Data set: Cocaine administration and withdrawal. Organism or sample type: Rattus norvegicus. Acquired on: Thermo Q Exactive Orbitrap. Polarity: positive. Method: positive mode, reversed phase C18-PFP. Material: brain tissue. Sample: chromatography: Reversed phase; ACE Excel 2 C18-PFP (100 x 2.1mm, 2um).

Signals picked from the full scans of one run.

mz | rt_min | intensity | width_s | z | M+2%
562.1 | 2.85 | 3.5e4 | 2 | - | -
532.6 | 2.86 | 8.3e4 | 4 | - | -
215.7 | 2.86 | 7.8e4 | 2 | - | -
190.1 | 2.86 | 7.6e4 | 2 | 1 | -
538.4 | 2.86 | 6.3e4 | 4 | - | -
524.1 | 2.86 | 6.1e4 | 5 | - | -
682.9 | 2.86 | 4.9e4 | 3 | - | -
869.6 | 2.86 | 4.8e4 | 4 | - | -
588.4 | 2.86 | 4.6e4 | 3 | - | -
237.2 | 2.86 | 4.0e4 | 4 | - | -
194.3 | 2.86 | 3.9e4 | 7 | - | -
841.9 | 2.86 | 3.8e4 | 10 | - | -
896.7 | 2.86 | 7.6e4 | 3 | - | -
271.2 | 2.86 | 6.4e4 | 2 | - | -
561.3 | 2.86 | 5.5e4 | 2 | - | -
769.0 | 2.86 | 4.9e4 | 4 | 1 | -
495.2 | 2.86 | 4.0e4 | 7 | - | -
936.4 | 2.86 | 3.9e4 | 2 | 1 | -
408.2 | 2.86 | 3.7e4 | 4 | - | -
812.9 | 2.86 | 3.5e4 | 5 | - | -
339.2 | 2.87 | 1.5e5 | 3 | - | -
753.1 | 2.87 | 1.1e5 | 2 | - | -
476.0 | 2.87 | 4.5e4 | 2 | - | -
511.4 | 2.87 | 4.4e4 | 4 | - | -
735.6 | 2.87 | 4.0e4 | 5 | - | -
461.9 | 2.87 | 3.8e4 | 2 | - | -
485.2 | 2.87 | 3.7e4 | 4 | - | -
717.4 | 2.88 | 1.3e5 | 3 | - | -
861.0 | 2.88 | 1.3e5 | 6 | - | -
846.1 | 2.88 | 1.2e5 | 3 | - | -
399.2 | 2.88 | 1.1e5 | 2 | - | -
891.3 | 2.88 | 7.9e4 | 2 | - | -
661.0 | 2.88 | 6.1e4 | 3 | - | -
477.0 | 2.88 | 4.4e4 | 2 | - | -
983.8 | 2.88 | 4.2e4 | 4 | - | -
405.2 | 2.88 | 4.1e4 | 2 | - | -
486.7 | 2.88 | 3.9e4 | 2 | - | -
461.3 | 2.88 | 3.7e4 | 2 | - | -
829.4 | 2.88 | 1.2e5 | 2 | 1 | -
890.4 | 2.88 | 7.7e4 | 4 | - | -
868.1 | 2.88 | 7.5e4 | 5 | - | -
488.3 | 2.88 | 3.6e4 | 4 | - | -
583.8 | 2.88 | 3.3e4 | 4 | - | -
445.2 | 2.89 | 1.6e5 | 2 | 1 | 20
717.7 | 2.89 | 1.4e5 | 4 | - | -
651.5 | 2.89 | 1.3e5 | 4 | - | -
738.5 | 2.89 | 6.7e4 | 5 | - | -
622.2 | 2.89 | 5.6e4 | 2 | - | -
934.7 | 2.89 | 5.5e4 | 2 | - | -
693.2 | 2.89 | 5.5e4 | 2 | - | -
677.0 | 2.89 | 4.2e4 | 2 | - | -
949.8 | 2.89 | 3.4e4 | 4 | - | -
359.3 | 2.89 | 3.3e4 | 6 | - | -
595.1 | 2.90 | 1.4e5 | 3 | 1 | -
546.8 | 2.90 | 1.1e5 | 2 | 1 | -
456.7 | 2.90 | 7.1e4 | 3 | - | -
547.2 | 2.90 | 6.8e4 | 6 | - | -
728.6 | 2.90 | 6.6e4 | 3 | - | -
537.9 | 2.90 | 6.6e4 | 3 | - | -
615.2 | 2.90 | 6.5e4 | 3 | - | -
650.5 | 2.90 | 5.5e4 | 4 | - | -
835.5 | 2.90 | 5.0e4 | 6 | - | -
834.8 | 2.90 | 4.8e4 | 4 | - | -
606.6 | 2.90 | 4.0e4 | 6 | - | -
281.3 | 2.90 | 3.3e4 | 3 | - | -
760.5 | 2.90 | 1.0e5 | 4 | 1 | -
646.5 | 2.90 | 6.1e4 | 4 | - | -
607.3 | 2.90 | 5.8e4 | 3 | - | -
756.8 | 2.90 | 5.4e4 | 3 | - | -
314.2 | 2.90 | 5.4e4 | 3 | - | -
937.1 | 2.90 | 5.2e4 | 4 | - | -
759.9 | 2.90 | 5.0e4 | 8 | - | -
636.5 | 2.90 | 4.8e4 | 6 | - | -
997.1 | 2.90 | 4.6e4 | 2 | - | -
397.2 | 2.90 | 4.5e4 | 4 | - | -
802.0 | 2.90 | 4.3e4 | 3 | - | -
781.7 | 2.90 | 3.5e4 | 1 | - | -
827.2 | 2.90 | 3.4e4 | 5 | - | -
667.1 | 2.91 | 1.3e5 | 3 | - | -
888.1 | 2.91 | 1.1e5 | 2 | 1 | -
519.0 | 2.91 | 7.5e4 | 3 | - | -
792.4 | 2.91 | 6.2e4 | 6 | - | -
823.6 | 2.91 | 5.5e4 | 3 | - | -
777.7 | 2.91 | 5.4e4 | 2 | 1 | -
806.3 | 2.91 | 5.2e4 | 4 | - | -
637.8 | 2.91 | 4.9e4 | 3 | - | -
803.6 | 2.91 | 4.4e4 | 4 | - | -
623.3 | 2.91 | 4.3e4 | 3 | - | -
541.7 | 2.91 | 4.2e4 | 2 | 1 | -
837.7 | 2.91 | 3.7e4 | 4 | - | -
666.4 | 2.92 | 1.2e5 | 2 | - | -
529.1 | 2.92 | 9.7e4 | 3 | - | -
505.8 | 2.92 | 7.9e4 | 4 | - | -
991.9 | 2.92 | 6.4e4 | 2 | 1 | -
616.9 | 2.92 | 6.1e4 | 2 | - | -
687.6 | 2.92 | 6.0e4 | 5 | - | -
662.4 | 2.92 | 5.9e4 | 2 | - | -
500.6 | 2.92 | 5.9e4 | 3 | - | -
840.8 | 2.92 | 5.4e4 | 4 | - | -
797.6 | 2.92 | 5.4e4 | 3 | - | -
871.9 | 2.92 | 4.9e4 | 8 | - | -
632.4 | 2.92 | 4.7e4 | 2 | - | -
708.7 | 2.92 | 4.6e4 | 4 | - | -
758.3 | 2.92 | 4.2e4 | 2 | - | -
501.3 | 2.92 | 4.1e4 | 3 | - | -
603.4 | 2.92 | 3.3e4 | 5 | - | -
665.5 | 2.92 | 1.1e5 | 4 | - | -
831.8 | 2.92 | 9.8e4 | 3 | - | -
661.6 | 2.92 | 7.4e4 | 3 | - | -
735.2 | 2.92 | 5.9e4 | 7 | - | -
768.0 | 2.92 | 5.5e4 | 2 | - | -
700.2 | 2.92 | 5.0e4 | 4 | - | -
518.5 | 2.92 | 4.4e4 | 3 | - | -
613.5 | 2.92 | 3.9e4 | 2 | - | -
510.5 | 2.92 | 3.9e4 | 3 | - | -
764.6 | 2.92 | 3.5e4 | 8 | - | -
824.5 | 2.93 | 1.3e5 | 4 | - | -
669.5 | 2.93 | 1.1e5 | 3 | 1 | -
935.8 | 2.93 | 1.0e5 | 3 | - | -
832.3 | 2.93 | 9.8e4 | 4 | 1 | -
702.8 | 2.93 | 6.9e4 | 1 | - | -
663.4 | 2.93 | 6.0e4 | 6 | - | -
373.2 | 2.93 | 5.8e4 | 4 | 1 | -
694.2 | 2.93 | 5.5e4 | 6 | - | -
649.9 | 2.93 | 5.3e4 | 3 | - | -
991.4 | 2.93 | 5.2e4 | 2 | - | -
593.3 | 2.93 | 4.8e4 | 2 | - | -
631.9 | 2.93 | 3.9e4 | 3 | - | -
493.9 | 2.93 | 3.4e4 | 4 | - | -
823.9 | 2.94 | 1.6e5 | 3 | 1 | -
821.4 | 2.94 | 9.9e4 | 4 | - | -
891.7 | 2.94 | 9.3e4 | 2 | - | -
667.5 | 2.94 | 9.0e4 | 4 | - | -
687.3 | 2.94 | 9.0e4 | 3 | - | -
854.3 | 2.94 | 7.0e4 | 3 | - | -
853.0 | 2.94 | 6.3e4 | 3 | - | -
894.0 | 2.94 | 5.3e4 | 2 | 1 | -
810.1 | 2.94 | 5.2e4 | 3 | - | -
858.9 | 2.94 | 5.0e4 | 3 | - | -
955.9 | 2.94 | 4.5e4 | 4 | - | -
551.2 | 2.94 | 3.8e4 | 1 | - | -
936.3 | 2.94 | 1.0e5 | 3 | - | -
822.3 | 2.94 | 9.9e4 | 3 | - | -
834.3 | 2.94 | 8.3e4 | 3 | - | -
469.1 | 2.94 | 7.0e4 | 2 | - | -
775.4 | 2.94 | 6.7e4 | 2 | - | -
890.7 | 2.94 | 6.6e4 | 3 | - | -
659.2 | 2.94 | 6.5e4 | 4 | - | -
657.9 | 2.94 | 6.5e4 | 10 | - | -
904.8 | 2.94 | 6.5e4 | 2 | 1 | -
979.6 | 2.94 | 6.4e4 | 2 | - | -
997.7 | 2.94 | 6.3e4 | 3 | - | -
689.6 | 2.94 | 5.8e4 | 3 | - | -
748.4 | 2.94 | 5.2e4 | 4 | - | -
986.2 | 2.94 | 4.6e4 | 3 | - | -
915.7 | 2.94 | 4.4e4 | 1 | - | -
618.8 | 2.94 | 4.3e4 | 2 | - | -
723.7 | 2.94 | 3.6e4 | 6 | - | -
275.7 | 2.94 | 3.5e4 | 4 | - | -
727.4 | 2.95 | 1.1e5 | 2 | - | -
755.8 | 2.95 | 1.0e5 | 3 | - | -
876.5 | 2.95 | 9.9e4 | 3 | - | -
938.8 | 2.95 | 6.1e4 | 4 | - | -
300.3 | 2.95 | 5.9e4 | 2 | - | -
898.6 | 2.95 | 4.9e4 | 4 | - | -
561.4 | 2.95 | 4.6e4 | 2 | - | -
998.2 | 2.95 | 4.4e4 | 5 | - | -
712.3 | 2.95 | 4.4e4 | 2 | - | -
454.1 | 2.95 | 4.2e4 | 2 | - | -
389.7 | 2.95 | 3.9e4 | 2 | - | -
946.5 | 2.95 | 3.8e4 | 8 | 1 | -
955.3 | 2.95 | 3.7e4 | 3 | - | -
219.2 | 2.95 | 3.7e4 | 8 | - | -
941.1 | 2.95 | 3.7e4 | 4 | - | -
873.3 | 2.95 | 3.5e4 | 3 | - | -
940.3 | 2.95 | 3.4e4 | 3 | - | -
415.4 | 2.95 | 3.3e4 | 4 | - | -
850.0 | 2.95 | 3.3e4 | 4 | - | -
439.9 | 2.96 | 1.5e5 | 2 | - | -
198.2 | 2.96 | 1.4e5 | 3 | - | -
197.1 | 2.96 | 1.4e5 | 3 | - | -
820.6 | 2.96 | 1.1e5 | 5 | - | -
486.7 | 2.96 | 1.0e5 | 2 | 1 | -
441.8 | 2.96 | 9.3e4 | 2 | - | -
920.3 | 2.96 | 7.9e4 | 1 | - | -
866.4 | 2.96 | 7.6e4 | 5 | 1 | -
919.4 | 2.96 | 5.7e4 | 3 | - | -
865.6 | 2.96 | 5.6e4 | 5 | - | -
950.4 | 2.96 | 5.0e4 | 5 | - | -
924.5 | 2.96 | 5.0e4 | 2 | - | -
772.7 | 2.96 | 4.9e4 | 3 | - | -
956.6 | 2.96 | 4.7e4 | 3 | - | -
864.7 | 2.96 | 4.5e4 | 2 | - | -
849.5 | 2.96 | 4.5e4 | 6 | - | -
913.1 | 2.96 | 3.8e4 | 5 | - | -
749.5 | 2.96 | 1.3e5 | 3 | 1 | -
440.9 | 2.96 | 1.2e5 | 2 | - | -
740.0 | 2.96 | 1.2e5 | 2 | - | -
755.4 | 2.96 | 8.6e4 | 1 | - | -
735.8 | 2.96 | 6.6e4 | 4 | - | -
981.5 | 2.96 | 6.2e4 | 2 | - | -
543.1 | 2.96 | 5.1e4 | 3 | - | -
984.6 | 2.96 | 5.0e4 | 4 | - | -
690.5 | 2.96 | 4.9e4 | 5 | - | -
635.5 | 2.96 | 4.8e4 | 3 | - | -
841.6 | 2.96 | 4.6e4 | 3 | - | -
791.2 | 2.96 | 4.4e4 | 5 | - | -
962.2 | 2.96 | 4.2e4 | 3 | - | -
664.9 | 2.96 | 4.0e4 | 4 | - | -
923.1 | 2.96 | 3.8e4 | 6 | - | -
844.2 | 2.96 | 3.5e4 | 6 | - | -
827.8 | 2.96 | 3.5e4 | 4 | - | -
855.3 | 2.97 | 1.5e5 | 5 | - | -
882.7 | 2.97 | 1.4e5 | 3 | 1 | -
613.2 | 2.97 | 1.1e5 | 4 | - | -
752.5 | 2.97 | 1.0e5 | 2 | - | -
748.0 | 2.97 | 9.8e4 | 2 | - | -
784.8 | 2.97 | 8.7e4 | 3 | - | -
745.5 | 2.97 | 8.6e4 | 2 | - | -
749.7 | 2.97 | 8.6e4 | 7 | - | -
647.6 | 2.97 | 7.2e4 | 3 | - | -
934.3 | 2.97 | 6.6e4 | 2 | 1 | -
963.0 | 2.97 | 6.6e4 | 1 | - | -
880.6 | 2.97 | 6.2e4 | 2 | - | -
307.4 | 2.97 | 5.1e4 | 2 | - | -
677.8 | 2.97 | 4.9e4 | 5 | - | -
913.6 | 2.97 | 4.3e4 | 8 | - | -
846.4 | 2.98 | 1.3e5 | 2 | - | -
588.3 | 2.98 | 1.1e5 | 4 | 1 | -
887.3 | 2.98 | 9.0e4 | 4 | - | -
953.7 | 2.98 | 8.7e4 | 4 | 1 | -
639.4 | 2.98 | 8.1e4 | 4 | - | -
813.1 | 2.98 | 7.7e4 | 1 | - | -
142.2 | 2.98 | 7.6e4 | 2 | - | -
712.8 | 2.98 | 7.3e4 | 3 | - | -
706.2 | 2.98 | 7.1e4 | 2 | - | -
883.5 | 2.98 | 7.1e4 | 5 | - | -
587.0 | 2.98 | 7.0e4 | 3 | - | -
902.2 | 2.98 | 6.1e4 | 3 | - | -
711.0 | 2.98 | 5.7e4 | 3 | - | -
823.5 | 2.98 | 5.6e4 | 2 | - | -
779.5 | 2.98 | 5.4e4 | 4 | - | -
863.9 | 2.98 | 5.3e4 | 1 | - | -
686.6 | 2.98 | 5.3e4 | 5 | - | -
945.6 | 2.98 | 4.4e4 | 4 | - | -
923.7 | 2.98 | 4.1e4 | 4 | - | -
233.1 | 2.98 | 4.0e4 | 2 | - | -
932.4 | 2.98 | 3.7e4 | 5 | 1 | -
721.1 | 2.98 | 3.6e4 | 4 | - | -
816.2 | 2.98 | 1.5e5 | 2 | - | -
806.5 | 2.98 | 1.5e5 | 2 | - | -
613.6 | 2.98 | 1.4e5 | 2 | 1 | -
942.8 | 2.98 | 9.1e4 | 2 | 1 | -
875.5 | 2.98 | 6.6e4 | 5 | - | -
762.2 | 2.98 | 6.6e4 | 4 | - | -
845.2 | 2.98 | 6.0e4 | 2 | - | -
737.5 | 2.98 | 6.0e4 | 3 | - | -
683.6 | 2.98 | 5.5e4 | 4 | - | -
783.4 | 2.98 | 5.1e4 | 4 | - | -
602.8 | 2.98 | 5.0e4 | 8 | - | -
645.2 | 2.98 | 4.9e4 | 4 | 1 | -
612.5 | 2.99 | 1.6e5 | 2 | - | -
651.6 | 2.99 | 1.1e5 | 3 | - | -
654.6 | 2.99 | 9.9e4 | 2 | - | -
587.8 | 2.99 | 8.9e4 | 4 | - | -
807.1 | 2.99 | 8.7e4 | 4 | - | -
819.7 | 2.99 | 7.6e4 | 3 | - | -
806.1 | 2.99 | 6.9e4 | 2 | - | -
845.5 | 2.99 | 6.3e4 | 4 | - | -
490.5 | 2.99 | 6.2e4 | 2 | - | -
615.8 | 2.99 | 6.1e4 | 3 | - | -
936.7 | 2.99 | 4.9e4 | 3 | - | -
784.3 | 2.99 | 4.8e4 | 2 | - | -
162.2 | 2.99 | 3.6e4 | 3 | - | -
814.3 | 3.00 | 1.3e5 | 4 | - | -
843.1 | 3.00 | 7.6e4 | 9 | - | -
605.1 | 3.00 | 7.2e4 | 5 | - | -
605.5 | 3.00 | 6.5e4 | 4 | - | -
641.1 | 3.00 | 5.9e4 | 2 | - | -
341.5 | 3.00 | 5.3e4 | 3 | - | -
787.9 | 3.00 | 5.0e4 | 5 | - | -
635.8 | 3.00 | 4.6e4 | 5 | - | -
440.2 | 3.00 | 4.5e4 | 2 | - | -
894.2 | 3.00 | 4.0e4 | 3 | 1 | -
914.8 | 3.00 | 3.7e4 | 9 | - | -
813.5 | 3.00 | 1.1e5 | 5 | - | -
696.5 | 3.00 | 1.0e5 | 2 | - | -
580.6 | 3.00 | 8.9e4 | 2 | - | -
868.8 | 3.00 | 8.4e4 | 2 | 1 | -
640.2 | 3.00 | 8.2e4 | 3 | - | -
653.8 | 3.00 | 7.7e4 | 4 | - | -
891.1 | 3.00 | 6.3e4 | 4 | - | -
607.1 | 3.00 | 6.2e4 | 5 | - | -
809.5 | 3.00 | 5.8e4 | 8 | - | -
722.0 | 3.00 | 5.7e4 | 4 | - | -
886.1 | 3.00 | 5.4e4 | 3 | - | -
880.1 | 3.00 | 5.1e4 | 2 | - | -
873.8 | 3.00 | 4.9e4 | 4 | - | -
341.3 | 3.00 | 4.8e4 | 3 | - | -
216.8 | 3.00 | 4.5e4 | 5 | - | -
835.1 | 3.00 | 4.0e4 | 8 | - | -
210.1 | 3.00 | 3.7e4 | 5 | - | -
829.2 | 3.00 | 3.6e4 | 2 | - | -
722.7 | 3.01 | 1.3e5 | 2 | - | -
695.9 | 3.01 | 1.1e5 | 4 | 1 | -
633.0 | 3.01 | 9.3e4 | 4 | - | -
478.0 | 3.01 | 8.4e4 | 4 | - | -
254.0 | 3.01 | 7.3e4 | 3 | - | -
579.8 | 3.01 | 7.0e4 | 3 | - | -
802.7 | 3.01 | 6.8e4 | 3 | - | -
716.5 | 3.01 | 6.4e4 | 4 | - | -
669.5 | 3.01 | 5.6e4 | 4 | - | -
630.7 | 3.01 | 5.6e4 | 4 | - | -
671.7 | 3.01 | 5.4e4 | 4 | - | -
637.2 | 3.01 | 5.1e4 | 4 | - | -
594.2 | 3.01 | 5.1e4 | 2 | - | -
694.9 | 3.01 | 4.9e4 | 7 | - | -
567.7 | 3.01 | 4.8e4 | 4 | - | -
664.3 | 3.01 | 4.5e4 | 4 | - | -
660.5 | 3.01 | 4.2e4 | 4 | - | -
675.2 | 3.01 | 3.9e4 | 7 | - | -
278.5 | 3.01 | 3.5e4 | 2 | - | -
733.6 | 3.01 | 3.4e4 | 7 | - | -
688.9 | 3.02 | 6.9e4 | 4 | - | -
843.6 | 3.02 | 6.2e4 | 5 | - | -
917.4 | 3.02 | 6.0e4 | 2 | - | -
927.9 | 3.02 | 5.6e4 | 4 | 1 | -
989.6 | 3.02 | 4.6e4 | 4 | - | -
716.0 | 3.02 | 4.2e4 | 4 | - | -
947.6 | 3.02 | 4.0e4 | 2 | - | -
262.1 | 3.02 | 3.3e4 | 2 | - | -
699.3 | 3.02 | 3.3e4 | 4 | - | -
609.2 | 3.02 | 1.2e5 | 4 | 1 | -
841.2 | 3.02 | 1.1e5 | 4 | 1 | -
598.2 | 3.02 | 6.0e4 | 2 | - | -
684.9 | 3.02 | 5.5e4 | 4 | - | -
782.0 | 3.02 | 4.8e4 | 12 | - | -
622.2 | 3.02 | 4.3e4 | 6 | - | -
688.0 | 3.02 | 3.8e4 | 3 | - | -
172.2 | 3.02 | 3.5e4 | 4 | - | -
583.6 | 3.03 | 1.4e5 | 3 | - | -
841.5 | 3.03 | 8.6e4 | 3 | 1 | -
747.2 | 3.03 | 6.7e4 | 5 | - | -
825.1 | 3.03 | 6.3e4 | 2 | - | -
885.4 | 3.03 | 5.3e4 | 2 | - | -
469.3 | 3.03 | 5.3e4 | 3 | - | -
620.7 | 3.03 | 5.1e4 | 2 | - | -
911.6 | 3.03 | 4.6e4 | 3 | - | -
967.2 | 3.03 | 4.5e4 | 8 | - | -
948.9 | 3.03 | 4.5e4 | 2 | - | -
627.1 | 3.03 | 4.1e4 | 3 | - | -
691.6 | 3.03 | 3.3e4 | 3 | - | -
801.6 | 3.04 | 1.3e5 | 5 | - | -
95.8 | 3.04 | 7.8e4 | 2 | - | -
826.4 | 3.04 | 6.7e4 | 5 | - | -
624.8 | 3.04 | 6.5e4 | 5 | - | -
711.4 | 3.04 | 6.5e4 | 4 | 1 | -
902.6 | 3.04 | 4.8e4 | 3 | - | -
714.4 | 3.04 | 4.4e4 | 4 | - | -
476.3 | 3.04 | 4.2e4 | 3 | - | -
797.1 | 3.04 | 4.0e4 | 6 | - | -
833.2 | 3.04 | 3.7e4 | 5 | - | -
925.4 | 3.04 | 3.6e4 | 4 | - | -
963.1 | 3.04 | 3.6e4 | 2 | - | -
874.6 | 3.04 | 3.6e4 | 4 | - | -
329.3 | 3.04 | 3.5e4 | 4 | - | -
844.6 | 3.04 | 3.4e4 | 4 | - | -
811.6 | 3.04 | 1.2e5 | 8 | - | -
802.0 | 3.04 | 1.1e5 | 2 | - | -
611.5 | 3.04 | 9.8e4 | 3 | - | -
279.2 | 3.04 | 9.2e4 | 2 | - | -
597.7 | 3.04 | 8.7e4 | 4 | - | -
731.4 | 3.04 | 8.2e4 | 5 | - | -
280.3 | 3.04 | 5.9e4 | 1 | 1 | -
575.9 | 3.04 | 5.8e4 | 6 | - | -
544.6 | 3.04 | 5.7e4 | 2 | - | -
872.2 | 3.04 | 5.7e4 | 4 | - | -
738.9 | 3.04 | 4.9e4 | 6 | - | -
840.3 | 3.04 | 4.7e4 | 4 | - | -
827.1 | 3.04 | 4.5e4 | 11 | - | -
831.4 | 3.04 | 4.3e4 | 7 | - | -
633.9 | 3.04 | 4.2e4 | 8 | - | -
864.1 | 3.04 | 3.8e4 | 13 | - | -
924.0 | 3.04 | 3.7e4 | 3 | - | -
620.1 | 3.04 | 3.5e4 | 5 | - | -
556.2 | 3.04 | 3.5e4 | 4 | - | -
758.0 | 3.04 | 3.3e4 | 2 | - | -
680.9 | 3.05 | 9.0e4 | 3 | 1 | -
779.0 | 3.05 | 7.9e4 | 3 | - | -
731.9 | 3.05 | 5.7e4 | 8 | - | -
948.2 | 3.05 | 5.5e4 | 4 | - | -
799.8 | 3.05 | 5.3e4 | 2 | - | -
713.0 | 3.05 | 4.8e4 | 4 | - | -
631.8 | 3.05 | 4.5e4 | 6 | - | -
806.9 | 3.05 | 4.5e4 | 9 | - | -
347.3 | 3.05 | 4.1e4 | 2 | - | -
705.9 | 3.05 | 3.9e4 | 5 | - | -
462.2 | 3.05 | 3.6e4 | 2 | - | -
765.1 | 3.06 | 8.2e4 | 6 | - | -
211.2 | 3.06 | 8.0e4 | 4 | - | -
